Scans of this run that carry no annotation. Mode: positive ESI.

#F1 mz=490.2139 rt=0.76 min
86.099,5 88.043,9 110.072,8 120.079,8 121.958,5
141.104,13 143.051,5 145.061,10 156.065,8 169.094,10
169.114,5 171.077,16 172.077,5 173.052,13 189.087,22
197.106,5 199.107,6 203.103,100 203.138,6 204.106,17
207.075,5 217.080,62 217.120,5 218.085,8 218.120,6
230.111,6 236.131,5 242.114,7 244.132,7 256.125,6
270.105,9 274.137,18 312.107,7 316.169,8 328.085,5
490.219,11

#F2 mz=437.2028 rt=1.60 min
78.009,14 116.073,10 119.049,13 120.077,10 126.049,11
128.151,13 130.049,47 130.993,11 132.111,11 138.135,11
141.012,9 145.082,10 147.076,46 169.130,31 181.095,10
184.989,15 197.130,11 197.150,11 198.120,10 201.114,11
228.097,15 244.127,100 244.996,11 249.095,11 250.849,10
263.095,14 277.116,11 279.850,11 290.156,11 291.108,10
294.903,11 299.062,10 305.160,15 340.123,18 379.162,11
392.135,13

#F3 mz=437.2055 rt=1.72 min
86.094,10 115.083,7 130.051,27 136.079,7 138.088,10
139.050,8 147.077,31 148.081,8 151.010,10 163.076,11
169.132,37 170.101,8 171.080,9 189.097,13 195.073,10
196.105,11 197.129,20 198.126,7 204.881,8 207.121,10
219.076,9 226.102,8 227.102,14 231.049,8 238.981,7
241.051,10 244.128,100 245.077,8 245.127,10 253.106,7
279.040,8 293.113,7 329.257,9 332.106,8 333.161,8
345.139,8

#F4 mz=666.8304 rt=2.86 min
84.078,24 101.076,24 127.085,42 136.073,28 155.081,27
203.103,44 215.144,31 217.117,35 244.127,62 245.114,24
262.127,27 299.134,29 300.154,36 351.170,23 357.218,23
358.159,29 366.163,40 376.184,23 391.197,43 414.230,27
435.225,36 441.204,31 449.171,31 463.214,44 464.221,31
472.725,24 488.281,25 519.275,53 546.276,25 560.289,45
584.243,28 594.222,28 664.287,29 664.326,60 665.310,61
666.834,100

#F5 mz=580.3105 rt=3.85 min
97.081,6 116.074,10 121.086,5 130.085,5 133.060,6
147.055,6 169.129,5 171.150,7 182.129,5 183.149,13
200.123,7 201.087,9 212.149,6 213.087,7 215.136,8
226.156,8 227.110,6 229.152,7 233.161,7 249.143,6
261.127,6 297.137,5 298.186,6 301.146,5 317.146,6
336.189,15 350.222,6 357.217,13 382.169,10 387.211,6
388.048,5 433.245,32 434.244,24 535.312,7 577.318,6
580.311,100

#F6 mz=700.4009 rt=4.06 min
129.103,10 175.061,12 183.147,19 189.082,11 198.122,15
211.145,35 212.937,10 226.119,51 227.116,25 229.151,43
229.213,10 229.775,11 231.142,11 244.128,18 257.128,14
259.147,11 269.114,11 276.132,22 277.115,11 294.148,13
310.207,22 326.205,16 332.211,12 339.200,11 341.217,11
343.177,10 350.178,20 360.192,11 374.163,13 391.195,100
392.200,25 400.044,10 454.178,17 490.274,15 588.735,11
700.402,34

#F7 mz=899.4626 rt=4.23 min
115.083,9 156.080,8 195.121,8 213.123,8 229.125,8
244.127,15 292.099,11 326.214,8 338.151,9 354.139,8
360.185,15 389.102,9 422.249,13 439.247,8 493.228,12
496.319,8 521.316,9 549.241,9 555.312,8 582.204,9
583.288,9 585.316,10 588.313,12 595.300,9 600.389,9
644.297,11 653.406,10 790.414,14 834.377,9 849.425,9
855.433,27 856.433,30 856.899,8 895.496,10 896.454,9
899.466,100

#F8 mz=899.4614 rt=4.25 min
140.102,7 187.107,7 213.120,7 276.151,7 311.001,9
324.219,7 339.186,7 344.178,8 345.154,7 360.198,22
361.201,7 371.177,8 375.178,9 440.247,8 447.227,10
472.248,7 474.547,7 489.297,7 498.145,7 524.302,8
538.333,9 558.767,7 577.440,8 653.426,7 689.383,7
745.576,7 786.319,7 788.405,9 828.346,7 835.433,7
849.412,12 855.434,24 856.443,22 892.413,7 896.471,12
899.459,100

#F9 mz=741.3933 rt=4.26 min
55.963,12 136.082,9 155.088,9 205.083,10 211.151,11
229.154,27 244.176,11 245.145,11 268.123,11 273.097,10
274.156,10 302.140,12 311.219,11 327.129,12 335.145,10
355.209,11 360.108,10 360.193,17 383.229,13 397.991,11
410.050,12 414.217,10 429.209,10 443.247,11 475.240,10
490.225,10 512.214,10 513.247,12 549.129,10 552.385,12
574.606,10 609.237,10 697.812,12 723.404,11 724.382,14
741.395,100

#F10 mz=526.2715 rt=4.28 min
120.087,24 145.094,15 171.075,19 181.100,16 187.110,29
195.076,19 199.087,15 201.094,16 209.169,15 229.153,100
264.002,15 274.209,18 281.149,15 283.112,17 284.201,17
299.167,22 332.664,16 344.163,15 350.177,15 358.175,15
358.213,15 360.195,18 369.265,15 372.703,18 385.231,15
424.163,15 425.202,17 425.699,16 428.221,15 428.691,17
446.660,16 475.726,15 498.238,17 503.176,19 506.252,18
510.309,17

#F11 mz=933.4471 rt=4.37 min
159.089,12 229.152,13 230.158,24 248.121,11 251.136,13
277.043,13 287.164,16 345.346,11 413.249,11 424.031,11
428.209,12 432.217,11 435.268,11 491.331,13 546.226,12
553.349,12 592.277,12 593.288,13 597.217,12 607.267,11
633.263,11 648.284,11 650.290,12 676.639,11 696.274,11
705.247,11 737.295,11 758.289,11 778.235,14 798.221,12
841.397,13 881.376,11 913.422,13 914.438,11 931.452,14
933.442,100

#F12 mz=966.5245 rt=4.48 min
132.985,9 149.018,10 175.031,10 188.996,11 214.073,9
214.783,10 230.112,8 245.130,9 287.180,10 346.170,8
360.192,100 360.254,10 361.187,21 361.234,8 377.921,10
410.215,10 430.218,8 454.148,8 460.255,9 508.270,21
535.076,11 544.164,9 608.108,8 608.346,8 618.323,9
635.846,8 651.146,9 663.285,8 664.760,10 675.480,10
697.265,8 721.717,9 730.696,11 742.555,8 791.326,10
947.400,10

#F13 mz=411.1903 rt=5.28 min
98.974,13 116.983,11 131.001,100 147.031,9 149.012,29
150.011,10 161.072,10 167.021,15 173.077,10 179.076,15
186.985,12 187.973,14 188.014,15 190.887,13 191.021,83
191.995,14 192.035,16 199.019,16 201.069,12 209.035,18
211.019,11 219.041,10 222.052,13 229.962,13 242.018,12
259.016,10 259.128,13 265.176,12 290.909,11 301.142,11
309.940,10 310.115,11 318.968,11 392.017,10 407.021,11
409.242,10

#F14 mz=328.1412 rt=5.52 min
111.084,16 118.039,16 128.043,13 172.039,16 186.067,13
191.076,13 208.098,17 210.098,15 215.111,23 223.107,14
229.115,13 232.109,18 236.165,17 237.113,13 238.111,62
239.122,13 239.993,13 240.110,15 245.117,33 247.110,14
250.112,17 252.019,14 252.120,14 257.118,21 259.116,52
260.121,13 262.119,28 268.120,94 269.125,13 275.128,20
289.128,17 290.126,13 297.976,13 298.127,100 302.092,14
310.133,14

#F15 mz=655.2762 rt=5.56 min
81.896,6 126.053,7 127.996,7 129.098,15 151.005,10
151.074,6 155.118,8 180.996,8 183.155,6 224.970,6
227.059,7 244.128,14 247.135,8 254.930,7 268.123,6
269.153,9 284.948,6 300.976,8 310.209,9 335.094,7
338.004,6 340.065,8 422.943,9 443.933,7 490.678,7
494.959,7 501.945,8 503.545,10 505.421,7 521.079,8
542.325,7 548.062,6 554.883,7 557.945,6 596.070,6
655.275,100

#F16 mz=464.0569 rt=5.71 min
126.966,11 133.065,17 149.096,12 159.951,13 167.019,10
179.970,11 194.150,9 195.029,15 202.107,12 203.118,16
208.993,11 215.994,13 217.048,13 218.044,11 219.043,11
219.987,17 230.047,11 250.019,12 260.994,12 272.175,11
274.011,15 274.891,12 279.970,11 299.003,10 302.019,10
312.286,12 318.993,14 335.025,11 347.010,11 347.196,9
356.068,11 361.006,10 373.152,10 401.027,11 402.198,9
464.055,100

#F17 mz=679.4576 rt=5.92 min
91.055,8 117.090,9 151.009,10 158.023,14 158.911,7
176.066,8 213.172,7 216.137,8 259.944,10 262.930,8
276.984,8 280.878,12 302.817,8 347.221,10 348.990,9
362.257,10 376.126,9 380.898,7 383.140,9 395.982,9
399.181,7 417.928,7 421.117,10 438.242,7 439.283,8
447.109,9 448.901,10 453.184,11 455.929,8 463.216,10
478.017,8 501.063,13 581.933,8 591.197,10 639.882,10
679.459,100

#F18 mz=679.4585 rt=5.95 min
113.932,10 118.090,13 147.110,11 151.005,15 159.112,14
164.980,14 207.118,10 249.164,10 252.142,12 341.066,12
357.032,10 360.194,11 392.844,10 393.033,10 397.884,12
415.194,11 416.889,13 421.493,13 445.023,10 475.938,10
479.453,10 501.482,12 502.261,14 506.033,10 508.845,11
509.442,11 517.976,10 536.922,10 539.985,10 549.003,11
587.091,12 604.858,13 621.868,11 643.020,10 664.725,10
679.456,100

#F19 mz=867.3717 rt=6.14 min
210.752,2 302.769,2 310.024,2 351.386,2 354.089,2
358.227,3 437.187,5 438.198,3 453.167,100 454.168,33
455.166,14 455.258,2 456.188,4 498.565,2 559.255,2
579.069,2

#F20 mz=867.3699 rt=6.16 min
340.996,2 343.903,2 437.190,5 453.168,100 454.169,23
455.168,13 456.166,3

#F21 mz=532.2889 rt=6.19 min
91.062,5 107.087,7 115.083,5 119.082,16 127.084,5
135.080,6 139.115,6 147.112,5 149.010,7 209.154,5
215.133,5 229.146,5 230.988,6 246.994,5 250.966,5
273.110,6 277.944,5 304.879,5 319.000,6 327.171,5
327.269,6 339.966,5 356.292,6 376.461,5 377.878,6
382.285,6 398.276,6 422.955,5 436.184,5 437.194,100
437.288,5 438.198,59 438.267,5 439.191,18 440.199,7
478.217,5

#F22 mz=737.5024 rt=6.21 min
129.102,14 131.007,11 136.075,10 151.003,6 157.137,6
175.132,8 215.049,6 240.135,8 247.073,9 306.962,10
316.884,9 323.103,6 338.224,6 365.238,9 370.010,6
403.814,6 413.762,7 437.197,17 438.187,8 450.120,8
466.981,7 487.000,9 487.031,6 489.121,6 491.996,9
500.072,6 550.770,6 591.000,8 595.265,8 600.072,6
611.049,6 628.140,6 647.140,6 663.281,6 678.998,6
737.500,100

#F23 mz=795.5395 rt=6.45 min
119.086,8 149.009,14 151.002,14 152.939,9 157.132,12
176.871,9 199.021,11 213.155,9 215.136,12 271.981,9
302.921,11 372.219,11 374.024,12 437.223,10 482.024,9
488.861,8 493.041,11 517.138,10 556.715,9 557.977,8
569.883,10 572.120,7 576.661,10 599.540,9 608.994,9
651.272,10 662.036,9 669.124,8 680.972,10 686.899,8
696.430,12 705.066,10 734.968,10 747.041,11 790.862,9
795.539,100

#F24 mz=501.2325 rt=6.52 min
91.987,8 185.124,11 217.082,10 218.955,11 226.921,10
241.109,10 267.967,9 276.934,11 278.196,10 278.996,10
290.929,9 300.897,8 304.879,10 305.087,14 315.388,11
317.144,19 318.146,15 330.148,14 334.897,17 335.151,100
336.154,22 336.700,10 337.149,9 337.200,10 340.659,8
353.164,54 354.163,23 361.297,8 361.924,11 391.057,8
391.714,8 407.184,9 409.188,41 410.188,34 411.226,15
414.320,10

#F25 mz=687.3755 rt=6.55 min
53.894,5 97.101,7 135.003,5 151.004,7 223.045,6
241.180,5 277.113,6 283.088,7 292.096,5 308.160,5
317.140,20 317.169,6 318.151,15 320.076,5 323.159,5
335.149,24 336.003,6 336.153,20 337.149,6 342.138,6
353.159,16 354.178,7 375.840,7 383.895,5 398.204,7
409.189,100 410.188,26 411.187,18 412.213,7 413.184,6
505.062,8 522.972,6 540.270,6 554.975,5 595.318,10
626.107,6

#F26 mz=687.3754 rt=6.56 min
121.103,11 157.052,12 169.021,9 176.084,9 244.946,11
272.017,12 317.141,16 318.197,12 319.045,9 335.152,42
336.151,17 341.187,10 353.165,29 354.159,11 399.177,10
409.190,100 409.263,19 410.192,38 412.186,10 412.266,9
412.743,9 431.179,10 440.083,9 445.211,10 470.820,9
483.059,9 497.212,11 499.067,9 500.992,10 503.081,9
506.900,9 549.086,11 554.054,10 570.334,9 593.340,9
595.051,10

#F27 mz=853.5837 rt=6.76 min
117.088,7 131.005,6 135.005,9 151.008,8 175.031,6
185.157,7 233.157,7 270.135,7 273.018,8 277.014,9
357.145,8 363.189,8 399.201,8 406.215,8 427.312,7
498.260,7 521.270,7 522.265,7 531.299,9 540.692,6
544.986,7 573.215,6 608.202,7 656.188,6 658.196,6
666.274,7 686.942,8 698.153,7 708.222,7 736.862,7
742.908,6 757.954,7 761.104,8 762.976,7 768.868,7
853.586,100

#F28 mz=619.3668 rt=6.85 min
115.034,9 129.110,11 147.117,11 149.014,11 151.008,10
168.108,10 172.983,11 219.049,10 279.096,10 317.213,8
319.224,14 327.042,13 327.147,9 336.081,15 339.083,12
342.890,8 374.951,13 377.203,9 399.909,12 413.976,10
418.930,12 433.085,15 441.896,7 458.293,12 466.865,8
475.223,9 492.270,8 495.942,11 496.885,11 526.531,17
573.367,11 576.390,10 616.980,12 617.059,8 617.276,9
619.365,100

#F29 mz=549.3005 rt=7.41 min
83.001,4 104.993,8 105.995,4 110.105,5 135.005,5
137.092,4 140.008,6 149.018,4 158.015,4 233.110,12
246.111,5 264.234,3 271.084,5 275.118,5 315.025,4
325.268,4 329.293,5 333.139,4 343.085,4 368.153,3
377.839,4 378.884,4 379.097,5 379.170,100 379.743,3
380.173,17 380.247,4 381.180,3 400.012,4 403.490,4
429.114,4 434.965,5 458.756,6 501.232,3 547.343,4
549.301,10

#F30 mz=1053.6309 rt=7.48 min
128.115,7 140.067,8 163.010,10 223.016,10 296.192,7
374.998,9 379.169,9 415.244,7 456.423,6 457.085,9
473.123,6 544.397,9 549.298,100 549.387,14 549.777,6
550.305,57 551.312,12 552.320,12 554.387,8 562.326,9
578.535,7 611.276,8 653.310,7 665.977,7 666.367,8
675.254,7 682.215,9 735.170,7 771.269,8 802.068,7
890.734,7 957.661,5 1011.083,8 1013.006,6 1018.359,7
1049.643,6

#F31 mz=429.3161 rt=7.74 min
97.026,7 121.099,15 149.026,7 153.806,13 166.974,12
200.964,14 202.104,11 222.989,13 224.050,11 225.104,14
232.996,8 240.027,7 246.879,8 268.143,9 269.133,10
277.001,10 295.941,6 297.239,12 310.146,10 322.971,7
325.330,14 325.843,7 355.235,10 366.298,6 368.333,8
372.173,10 374.228,14 403.826,12 411.996,11 427.805,14
429.319,100

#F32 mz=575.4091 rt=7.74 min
106.947,10 120.003,14 127.969,12 150.081,11 151.008,10
160.036,14 207.035,9 256.956,9 263.053,11 316.197,14
319.234,8 320.041,9 320.998,10 329.084,10 339.211,12
342.102,14 345.235,9 348.015,9 349.139,10 379.170,8
381.990,7 400.987,14 425.490,8 461.234,9 462.930,11
467.196,9 475.131,8 482.954,13 483.260,10 487.215,10
487.315,11 529.257,9 562.255,10 572.050,9 572.668,8
575.416,100

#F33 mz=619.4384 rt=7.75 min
129.058,11 155.014,12 162.052,11 164.985,14 184.886,11
188.095,9 205.060,11 225.991,11 244.085,11 280.060,12
291.170,11 310.125,10 311.945,9 323.153,11 332.903,11
333.985,9 338.940,10 339.208,13 343.217,11 347.114,12
361.157,9 371.165,9 379.178,19 393.193,16 417.052,9
441.252,10 472.271,11 478.891,9 490.705,11 509.222,15
520.385,12 532.316,9 563.327,11 579.281,14 599.482,12
619.435,100

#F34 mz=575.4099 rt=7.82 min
133.063,11 133.085,13 150.027,10 153.135,14 175.038,10
223.151,8 232.092,16 239.180,9 253.114,15 270.857,15
271.162,11 285.175,12 296.163,12 297.228,11 306.881,10
310.209,12 312.000,12 327.238,13 371.241,9 377.244,9
379.170,12 391.941,13 428.237,14 434.276,10 457.275,14
466.027,8 486.380,9 491.338,8 513.326,19 514.334,12
528.359,9 559.485,11 573.311,12 573.352,9 573.442,8
575.411,100

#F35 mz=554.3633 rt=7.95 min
133.088,59 176.061,42 177.112,47 179.107,62 190.014,52
201.763,66 205.120,54 211.130,43 217.167,45 259.041,43
290.132,42 302.160,43 307.202,54 331.229,66 338.307,48
339.215,48 351.251,68 352.251,52 357.178,100 357.242,50
361.146,59 367.212,45 384.204,55 386.920,47 388.996,53
389.238,60 403.183,42 407.276,91 407.355,72 409.933,52
421.884,45 461.989,47 491.348,47 492.384,45 493.276,52
551.633,50

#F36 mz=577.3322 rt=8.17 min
104.054,7 104.993,6 117.088,6 134.014,5 149.013,6
158.158,6 178.045,5 180.194,7 233.112,27 233.934,6
234.113,7 257.208,5 258.150,5 261.048,8 261.151,8
270.296,5 292.049,6 319.000,6 323.078,5 342.688,6
349.173,5 366.127,5 372.899,5 377.917,5 379.169,100
380.174,21 381.190,6 391.199,6 407.203,37 407.260,6
436.883,5 465.252,7 484.279,5 523.292,5 575.417,8
577.331,31

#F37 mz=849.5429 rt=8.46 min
193.953,7 244.055,8 251.193,8 267.184,8 311.023,11
339.846,8 353.265,19 355.738,8 371.266,9 376.316,7
383.149,7 386.124,8 397.746,7 406.961,7 407.322,8
449.021,8 466.351,7 473.366,8 476.316,8 516.987,9
517.054,8 519.263,100 520.261,13 520.303,8 520.432,7
537.204,9 537.269,7 551.526,8 563.501,9 575.494,7
576.509,7 577.503,7 577.537,8 595.286,7 601.544,7
664.429,8

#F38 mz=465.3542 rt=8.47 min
83.048,6 102.090,16 118.967,8 120.008,5 123.043,9
130.083,6 132.099,7 135.001,6 137.068,12 150.969,4
155.016,6 165.082,5 168.977,8 182.959,7 184.951,12
186.944,7 199.123,6 203.892,5 275.062,9 281.175,9
282.049,6 290.166,6 304.161,5 305.205,5 311.338,5
313.253,5 320.995,5 328.323,6 330.188,5 353.224,10
353.259,5 354.226,10 368.353,5 416.252,5 444.398,6
465.354,100

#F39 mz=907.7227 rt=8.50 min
87.042,5 175.031,4 197.061,6 197.974,5 253.112,6
258.229,6 261.177,4 264.099,6 283.119,4 283.192,5
313.270,9 329.686,5 332.812,6 353.017,6 353.259,16
379.286,4 400.465,5 437.306,4 441.306,6 442.652,5
447.000,4 463.461,6 464.823,5 465.355,100 466.355,43
467.359,15 475.148,6 525.304,4 536.973,4 559.190,4
577.081,4 580.626,6 702.814,4 781.109,5 840.490,6
904.616,6

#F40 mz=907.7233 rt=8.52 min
171.925,7 200.002,6 216.924,6 238.975,5 244.843,8
260.949,8 301.204,7 306.878,11 312.999,5 321.055,6
353.274,7 379.290,6 399.316,7 428.846,8 443.008,7
457.272,5 463.949,6 465.355,100 466.358,34 466.436,9
467.354,12 470.222,5 493.465,6 510.789,5 519.264,7
520.014,8 541.127,7 577.232,6 665.438,6 680.413,7
681.710,6 702.962,6 733.477,5 743.135,5 839.661,7
904.596,7

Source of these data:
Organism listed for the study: Homo sapiens
Mass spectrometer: maXis
Preparation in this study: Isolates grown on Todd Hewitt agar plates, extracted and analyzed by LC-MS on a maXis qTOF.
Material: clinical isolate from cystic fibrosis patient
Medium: Todd Hewitt agar
Data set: CF Strains Todd Hewitt Agar
Tags: Cystic fibrosis, bacterial isolates
